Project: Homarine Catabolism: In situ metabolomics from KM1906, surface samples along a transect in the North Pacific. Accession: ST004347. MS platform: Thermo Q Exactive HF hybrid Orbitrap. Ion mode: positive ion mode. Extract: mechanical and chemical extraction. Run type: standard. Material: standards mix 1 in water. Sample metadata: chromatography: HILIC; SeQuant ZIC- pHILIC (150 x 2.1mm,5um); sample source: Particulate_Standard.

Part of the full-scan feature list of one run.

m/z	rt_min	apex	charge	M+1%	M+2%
416.847	21.85	2.6e4	-	-	-
230.065	21.85	2.4e4	-	-	-
186.944	21.85	2.0e4	-	-	-
313.983	21.86	8.9e4	-	-	-
77.039	21.86	6.5e4	-	-	-
378.902	21.86	4.6e4	-	-	-
352.921	21.86	2.7e4	-	-	-
144.081	21.86	2.4e4	-	-	-
312.987	21.86	2.3e4	-	-	-
102.067	21.86	2.1e4	-	-	-
170.154	21.86	2.0e4	-	-	-
102.055	21.86	2.0e4	-	-	-
147.080	21.86	2.0e4	-	-	-
124.097	21.86	1.9e4	-	-	-
154.061	21.86	1.9e4	-	-	-
352.909	21.88	8.1e4	-	-	-
351.938	21.88	4.7e4	-	-	-
378.862	21.88	4.2e4	-	-	-
112.980	21.88	3.1e4	-	-	-
297.049	21.88	2.1e4	-	-	-
175.054	21.90	2.7e4	-	-	-
370.982	21.90	2.7e4	-	-	-
252.144	21.90	2.5e4	-	-	-
122.007	21.90	2.5e4	-	-	-
136.076	21.90	1.9e4	-	-	-
234.077	21.91	9.1e4	-	-	-
317.943	21.91	4.3e4	-	-	-
346.982	21.91	2.6e4	-	-	-
275.931	21.91	2.3e4	-	-	-
453.881	21.91	2.1e4	-	-	-
418.894	21.91	2.1e4	-	-	-
323.910	21.91	1.9e4	-	-	-
234.918	21.94	9.1e4	-	-	-
142.061	21.94	3.0e4	-	-	-
